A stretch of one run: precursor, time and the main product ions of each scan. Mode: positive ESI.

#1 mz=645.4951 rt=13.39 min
strong (>30%): 645.4897
medium (5-30%): 150.1260 173.0761 217.1012 507.4347
weak (<5%): 109.0993 163.1204 172.1105 257.2113 279.1604 299.1959 309.2237 322.2614 342.2143 359.2309 363.1758 405.3438 487.3120 500.2960 509.9618 575.5139 602.2287 603.4406 642.5294 642.5911 643.3798 643.4776 643.5988

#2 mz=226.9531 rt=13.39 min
strong (>30%): 98.9611 100.9608 126.9655 128.1410 128.9601 139.9563 158.9653 166.1592 167.1457 167.1818 177.9543 182.0931 184.9915 185.1025 195.0924 198.1089 208.1836 209.1092 225.1266 225.2013
medium (5-30%): 114.9590 158.0914 184.2128 185.2109 187.1143 199.1046

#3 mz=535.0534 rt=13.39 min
strong (>30%): 172.1157 471.1043 473.1026
medium (5-30%): 116.0530 173.1173 282.2788 300.2856 472.1061 474.1066
weak (<5%): 118.0597 128.1457 174.1124 244.9763 254.2420 270.0188 284.2961 284.3292 285.3055 286.0378 287.0331 288.0398 294.0135 310.3152 472.1799 475.0997 532.3621 533.3569 533.4374

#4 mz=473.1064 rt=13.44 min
strong (>30%): 116.0530 172.1149 471.1061 473.1026
medium (5-30%): 117.0582 128.1445 173.1188 174.1106 270.9753 286.0406 288.0306 470.3794
weak (<5%): 175.1145 184.8996 200.9490 204.0948 210.0716 220.0702 236.0355 268.9378 287.1878 397.1521 429.2752 430.3355 439.8751 457.3592 458.3344 471.2573

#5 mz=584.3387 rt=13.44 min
strong (>30%): 150.1282 282.2767 300.2874 538.5154 584.3351
medium (5-30%): 151.1333 156.1368 158.9681 172.1160 207.9798 239.0815 240.2707 254.2464 269.0851 284.3088 287.2384 301.2097 301.2933 310.3080 341.2579 380.9511 448.9287 486.4120 530.4417 539.5212 541.5595 582.4074 582.5897

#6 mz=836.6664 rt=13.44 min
strong (>30%): 173.0785 184.0725 836.6597
medium (5-30%): 97.1010 135.1090 146.9785 150.1272 217.1002 226.9477 270.9823 341.3057 370.9121 418.8045 460.3860 471.3005 475.1276 514.4617 523.5977 530.2263 544.8528 620.3805 651.5858 652.5895 777.6091 833.5762 834.4734 834.6596 834.7181

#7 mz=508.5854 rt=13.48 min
strong (>30%): 508.5796
weak (<5%): 135.0002 149.1385 150.1269 172.1140 173.0793 174.0074 176.1430 221.1905 229.1548 244.9857 256.2637 256.2989 270.3136 274.2675 284.3382 302.9218 336.9151 359.2196 371.1629 381.3329 465.3269 465.4256 492.5011 505.3500 505.4563 506.3724 506.4743

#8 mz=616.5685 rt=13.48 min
strong (>30%): 616.5610
medium (5-30%): 107.9652 137.1383 150.0586 150.1294 216.9195 219.1028 282.2881 290.2379 304.1944 308.2586 336.9187 344.3234 351.9617 435.7981 461.7662 481.1983 523.2150 547.4745 559.3910 574.4594 613.4474 614.2440 614.4316 614.4680 614.5721 614.6212 614.9791

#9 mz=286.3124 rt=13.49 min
strong (>30%): 284.2932 286.3098
medium (5-30%): 158.9635 217.1101 220.8591 229.1940 241.1476 243.0861 243.2568 254.1817 267.2823 268.2944 282.8033 284.0296 284.1224 284.3382
weak (<5%): 226.1311

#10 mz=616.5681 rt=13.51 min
strong (>30%): 616.5632
medium (5-30%): 134.9997 135.0165 136.1103 151.1310 164.1414 172.1146 173.0786 189.1672 210.0832 225.0909 270.9783 310.3037 329.1793 438.9073 466.5643 482.3648 499.1396 499.3441 517.3004 547.5225 560.4818 575.4283 597.4814 613.4656 613.7855 614.4559 614.5636

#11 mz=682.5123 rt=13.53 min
strong (>30%): 682.5054
medium (5-30%): 240.2704
weak (<5%): 147.0894 150.1251 151.1357 164.9940 166.9785 172.1133 173.0764 175.1223 178.9989 212.2298 238.2459 241.2712 247.0487 265.0638 270.9814 280.0855 295.3185 354.3290 361.2668 365.1241 427.2475 498.4148 551.3475 639.4553 668.4730 680.4154

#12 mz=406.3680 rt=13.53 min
strong (>30%): 406.3652
medium (5-30%): 184.0760 185.0755
weak (<5%): 150.1269 164.1438 165.1576 167.9907 173.0767 176.1509 182.9077 186.9374 208.0974 218.9702 239.1613 240.1719 264.2714 269.0063 269.2282 270.9585 270.9899 321.7543 345.3101 349.1892 357.3398 364.9149 365.2876 388.3015 404.3184

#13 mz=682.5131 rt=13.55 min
strong (>30%): 682.5063
medium (5-30%): 150.1268 240.2710
weak (<5%): 152.0644 164.9838 178.9991 180.9803 183.0020 189.1370 214.1526 228.9974 238.2594 241.2724 255.9330 258.9185 265.0679 282.0474 297.0585 427.2484 478.2690 520.5780 573.4771 615.4727 679.4538 679.5010 679.6299 680.3878 680.6158

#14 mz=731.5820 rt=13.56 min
strong (>30%): 184.0740 589.5530 590.5579 731.5732
medium (5-30%): 149.1312 150.1265 172.1171 175.1460 257.1443 308.2962 331.1536 398.3383 423.2759 587.5358 588.5371 591.5658 688.5032 704.9980 727.5464 727.9526 728.0051 728.4847 728.5543 728.6284 728.9799 729.1736 729.5040 729.5558

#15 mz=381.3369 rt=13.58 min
strong (>30%): 381.3330
medium (5-30%): 107.0862 174.0758 188.1149 214.9661 218.1025 226.9490 231.0902 245.1603 246.0804 264.9288 314.9970 315.8842 337.1528 342.2219 358.1833 367.3524 379.1974 379.2956 379.3227 379.3576

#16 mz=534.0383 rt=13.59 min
strong (>30%): 150.1285 173.0690 463.3561 491.4597 531.4050 532.4835
medium (5-30%): 130.1517 161.0960 169.1019 259.1558 266.1742 266.2781 316.8081 326.8801 327.2144 328.8870 378.3132 399.3442 434.3206 451.0143 452.9818 461.3475 467.9755 492.3557 493.3277 531.3425 531.4709 531.5263

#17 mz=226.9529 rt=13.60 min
strong (>30%): 90.9762 111.1166 128.1410 136.0916 140.9990 143.9780 145.0786 158.0189 158.9685 170.0970 184.2009 211.1286 225.1328 225.1984

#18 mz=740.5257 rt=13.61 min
strong (>30%): 164.0077 738.5063 740.5176
medium (5-30%): 120.9649 134.9995 136.1131 150.1264 165.1602 172.1172 184.0724 185.0782 200.9567 270.9731 315.1594 398.2272 427.2249 428.2243 432.9611 448.2668 577.5183 597.4865 601.4957 603.5246 640.5379 736.5144 737.5138 738.6199 738.6941

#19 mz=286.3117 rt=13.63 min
strong (>30%): 284.2934 286.3089
medium (5-30%): 133.0878 148.9611 158.9659 216.9282 217.0980 218.9054 233.8999 234.8658 239.1459 268.2560 268.2983 284.1234 284.3381
weak (<5%): 218.9260

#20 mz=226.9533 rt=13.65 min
strong (>30%): 114.9525 115.9662 128.1454 141.0579 143.9659 158.9639 167.1456 167.1791 180.9588 181.1516 184.1992 197.1100 208.1691 209.1724 212.1128 225.1534

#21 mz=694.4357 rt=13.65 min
strong (>30%): 150.1295 424.1387 425.1437 694.4271
medium (5-30%): 116.0562 135.0071 151.1307 155.0086 158.9673 164.1451 223.0411 226.9607 253.1166 311.0390 342.0982 352.9056 396.1494 397.1501 421.8944 426.1398 488.7713 550.5131 647.4564 655.4822 690.7972 691.5034 691.7861 692.4454

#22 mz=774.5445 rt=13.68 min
strong (>30%): 150.1260 167.9803 774.5374
medium (5-30%): 124.9396 164.1437 171.1055 172.1066 185.0808 185.9997 200.9577 204.0008 217.1024 270.9780 293.1302 319.1854 335.2438 362.1144 414.1375 470.3025 488.3138 498.9034 629.9487 637.3932 665.5943 759.2411 770.7012 770.9996 771.5027

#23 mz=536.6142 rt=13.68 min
strong (>30%): 536.6110
medium (5-30%): 97.1028 129.9881 137.1103 169.0214 172.1144 204.0816 205.0909 255.8883 261.1456 282.2811 282.3214 283.3187 298.3494 299.9983 301.2958 465.4124 471.3476 477.3769 479.3661 491.4236 492.5474 533.3694 533.4861 534.3167 534.4425 534.5104 534.5881

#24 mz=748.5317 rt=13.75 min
strong (>30%): 150.1277 679.5479 680.5579 746.7607 748.5225
medium (5-30%): 135.0035 155.0461 167.9814 172.1121 173.0782 184.1941 185.9919 286.9453 328.2125 371.2996 401.2297 435.3292 482.0985 508.5791 606.5493 619.5781 620.5345 650.4081 681.5601 705.4917 745.7349 745.8438 746.5958

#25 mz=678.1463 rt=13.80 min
strong (>30%): 135.0014 150.1293 206.0066 217.1026 238.2531 240.2682 675.4554 675.5685 676.2843 676.5837
medium (5-30%): 136.1151 172.1154 183.0187 185.9895 188.1535 201.1576 208.0049 229.0139 236.0697 256.2618 265.2696 267.0846 298.9111 404.9120 423.1846 636.5064 674.6661 676.4492

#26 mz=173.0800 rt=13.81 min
strong (>30%): 173.0781
medium (5-30%): 131.0708 135.1079 159.1043 160.1046 171.0617
weak (<5%): 144.1264 156.0739 157.0750

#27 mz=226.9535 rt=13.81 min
strong (>30%): 115.9643 132.9687 143.9592 158.9639 167.1446 184.1889 197.1106 209.1644 211.1291 213.0942 213.1146 225.1356

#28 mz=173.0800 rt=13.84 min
strong (>30%): 173.0779
medium (5-30%): 135.0997 148.9806 160.0975
weak (<5%): 134.0977 171.1083

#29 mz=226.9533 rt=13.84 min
strong (>30%): 97.1000 112.1196 114.0880 114.9548 129.1048 144.0043 151.1431 152.1135 158.9659 167.1819 170.0815 184.1130 184.9862 187.1417 195.1036 197.1102 209.1065 210.1178 211.1258 212.1275 225.1954

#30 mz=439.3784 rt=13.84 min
strong (>30%): 439.3772
medium (5-30%): 167.9934 168.9957 171.1187 176.0665 187.1471 201.1656 212.2377 230.2559 239.0969 242.2801 292.2623 301.0716 305.1497 315.0005 329.3310 352.4062 362.3383 371.1599 372.1665 395.4482 399.2049 419.2609 436.4799 436.9790 437.2341 437.3616
weak (<5%): 153.1339

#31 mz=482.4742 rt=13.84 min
strong (>30%): 240.2324 482.4684
medium (5-30%): 208.9396 212.2000 241.2744 242.2489 243.2526 252.2690 253.7759 256.2644 268.2706 270.2730 284.2578 290.9539 296.2997 439.1408 440.1451 441.2971 442.3218 443.3360 451.4609 462.7334 479.5204 480.3511 480.3693 480.4380 480.5264 480.5429

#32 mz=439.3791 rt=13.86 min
strong (>30%): 439.3748
medium (5-30%): 172.1157 176.0689 226.9517 255.1343 282.2712 325.2477 352.4133 395.3250 396.2555 400.3584 410.7505 419.2603 420.3532 422.3405 436.7788 437.2303 437.3197 437.3502
weak (<5%): 214.2485 246.1925 246.2487 255.1725 309.2095 329.1356 401.2828 423.3494 436.3879

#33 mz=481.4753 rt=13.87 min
strong (>30%): 240.2320 310.3090 311.3135 481.4730
medium (5-30%): 99.0640 199.1128 216.9223 241.2350 242.2495 243.2495 268.2643 312.3156 441.2989 442.2989 478.2973 478.4195 479.2890 479.4354 479.4460
weak (<5%): 109.1055 172.1118 204.0825 214.2048 270.2767 313.2893 439.1445 444.3290 479.2005

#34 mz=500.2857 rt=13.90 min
strong (>30%): 500.2816
medium (5-30%): 226.9514 310.3111 311.3126 453.4897 461.3381 462.3391 497.5766
weak (<5%): 90.9761 158.9631 225.0864 252.2878 265.9611 282.1610 299.2336 311.2532 320.8945 330.0172 332.2916 364.3904 366.1362 388.8663 433.3521 458.1679 459.3295 488.1777 497.7929 498.3980

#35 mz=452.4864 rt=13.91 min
strong (>30%): 452.4806
medium (5-30%): 116.1077 150.1268 167.9933 174.1465 200.2025 216.9253 226.9488 228.2282 229.2331 231.2079 256.2591 257.2719 260.9439 264.2746 279.1869 282.3181 284.2899 306.1376 382.4022 393.2347 405.3476 421.3454 427.2403 449.4851 450.3589 450.4056 450.4921

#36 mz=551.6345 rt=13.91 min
strong (>30%): 497.2754 508.5445 509.5472 551.6323
medium (5-30%): 102.0857 116.0533 150.1277 158.9672 171.1159 172.1085 173.0714 175.0327 209.1523 209.9446 256.2578 259.0626 269.2249 287.2402 339.3779 349.1534 387.3451 414.8386 507.4659 512.1482 514.5380 534.5699 547.9041 549.4179

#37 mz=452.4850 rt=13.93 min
strong (>30%): 452.4814
medium (5-30%): 228.2341 256.2579 369.0173 419.1834
weak (<5%): 132.9891 195.1230 200.1985 201.1486 216.9225 229.2332 230.9661 238.1469 245.1228 257.9301 282.3217 284.2927 286.0423 287.2688 306.1344 316.9816 321.1407 344.9627 409.2116 413.1949 423.3498 450.3165 450.3476

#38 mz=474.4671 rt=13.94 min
strong (>30%): 310.3093
medium (5-30%): 122.0964 124.1246 132.9937 135.0003 163.1510 172.1167 200.9483 226.9579 270.0159 270.9787 271.9784 311.3177 312.1986 336.9249 404.9754 464.7262 471.3233 472.1085 472.3077 474.4647
weak (<5%): 196.0499 252.9111 304.9724 313.2086 431.3314 436.3468 472.4865

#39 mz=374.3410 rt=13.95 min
strong (>30%): 374.3389
medium (5-30%): 139.1547 167.9960 207.0137 211.1345 217.1013 226.9489 238.1622 286.1163 305.1589 327.2035 337.1709 372.2433 372.3662
weak (<5%): 162.1332 245.9461 264.8899 305.9011 359.3593 361.1952 370.3412 372.2779

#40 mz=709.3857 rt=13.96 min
strong (>30%): 150.1248
medium (5-30%): 135.1206 136.1126 151.1333 152.1602 170.1568 172.1156 177.1641 216.9313 217.1062 261.1362 338.3816 404.9193 421.8974 495.2759 502.9752 535.4650 536.4816 555.4067 590.7145 595.4886 690.5050 706.4241 706.5817 706.6279 706.7205 707.5278 707.6028

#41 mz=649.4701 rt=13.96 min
strong (>30%): 649.4623
medium (5-30%): 112.1091 150.1313 164.9199 172.1146 173.0768 174.0836 176.1272 236.2435 264.2738 280.1889 329.1973 358.2246 359.2246 367.2226 386.3902 512.9010 607.4906 611.4753 616.6238 645.6202 646.4473 646.5209 646.6334 647.4727 647.5330 647.6335 647.7791

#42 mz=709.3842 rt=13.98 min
strong (>30%): 150.1278 707.5876
medium (5-30%): 134.1115 136.1102 148.0832 151.1321 204.1404 205.0456 217.1021 299.2133 424.3948 433.3672 436.9625 474.3169 503.2878 561.0023 640.4274 650.4587 653.5654 690.6412 706.5782 706.6125 706.6968 706.8260 707.1562 707.5188 707.6802 707.8073

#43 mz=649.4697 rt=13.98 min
strong (>30%): 647.4437 649.4653
medium (5-30%): 145.1002 150.1287 151.1319 172.1124 248.0888 264.2683 282.2773 291.1984 310.1871 347.1768 361.1940 411.3039 422.2507 443.1705 446.3519 451.3060 606.4563 608.3103 611.4517 618.6223 633.9019 634.6110 646.5145 646.5690 647.3561 647.5777

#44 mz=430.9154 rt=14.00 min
strong (>30%): 226.9532
medium (5-30%): 150.1283 156.9576 158.9649 159.9664 177.0556 193.1018 227.1680 243.1205 269.1665 306.0023 318.8731 333.1779 373.3463 385.2256 385.3525 414.3083 417.7221 427.2409 428.1917 428.3321 428.3976 429.2362 429.3243 429.3868

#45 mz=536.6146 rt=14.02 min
strong (>30%): 534.5025 536.6104
medium (5-30%): 137.1338 151.1309 168.9907 172.1121 215.1587 216.1817 230.0809 244.1145 265.9640 268.3182 280.2924 282.2829 283.2641 284.3351 287.2409 330.2274 343.2389 376.2823 384.9248 471.3397 492.5457 494.3746 496.2983 534.3843 534.5818 534.6760

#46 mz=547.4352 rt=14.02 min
strong (>30%): 545.3654 547.4297
medium (5-30%): 107.9653 121.1013 134.1024 150.1255 158.9611 173.0742 254.2962 282.2805 287.2438 294.2801 294.9394 298.3513 308.2868 320.9555 487.4047 487.4443 488.4070 499.4778 504.4336 505.4377 508.5473 509.3783 509.5493 544.3793 544.4851 545.4767

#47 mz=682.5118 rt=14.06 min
strong (>30%): 682.5067
medium (5-30%): 136.1121 150.1271 164.9865 240.2702 427.2478 616.5703 680.4179 680.4959 680.5900
weak (<5%): 116.0564 142.9460 194.9951 196.1148 198.9869 204.0950 230.9965 238.2499 241.2679 247.0641 258.2852 325.0776 339.2501 429.2357 615.4923 679.5871 679.6926 679.7538

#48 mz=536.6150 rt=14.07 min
strong (>30%): 536.6125
medium (5-30%): 150.1320 152.1333 173.0822 226.9431 254.2908 259.1624 265.0229 265.9634 271.2406 282.2818 287.2488 310.3029 385.2921 404.9197 456.2834 471.3414 472.4336 492.3338 492.5451 493.3401 493.5578 494.5069 533.3899 533.4887 533.5350 533.8854 534.5173

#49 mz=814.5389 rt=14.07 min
strong (>30%): 150.1286 814.5359
medium (5-30%): 151.1266 173.0828 184.0718 195.1038 200.9569 207.1027 217.1019 219.1148 237.1102 268.9740 349.1823 539.3207 554.3759 569.4815 591.3683 674.6021 679.8628 748.5285 756.6127 777.5984 792.5444 810.5959 811.6041 812.5438 812.5948 812.6865

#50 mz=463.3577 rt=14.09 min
strong (>30%): 135.0097 174.1311 242.2782 315.0078 461.3333 461.3840 463.3546
medium (5-30%): 147.0076 158.9630 161.1238 167.9975 169.0011 175.1463 216.9286 217.1074 226.9485 252.2661 256.9436 271.3193 284.0064 393.2078 394.2108 423.1619 431.3108 445.3311 448.3811 458.2751 460.4085

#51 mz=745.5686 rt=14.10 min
strong (>30%): 150.1275 709.3804 743.5677 745.5618
medium (5-30%): 109.1057 136.1155 158.9712 167.9807 181.0823 185.9944 190.1459 204.0830 226.1853 249.9418 270.9851 276.1861 284.3015 311.2888 312.1462 447.1009 708.3903 724.5201 741.4980 741.6537 742.5543 742.6528 742.9836 743.2817

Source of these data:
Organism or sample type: Veillonella oral taxon 158
Mass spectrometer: maXis
Run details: material: biofilm extract
Project: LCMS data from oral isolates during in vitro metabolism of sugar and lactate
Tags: oral bacteria
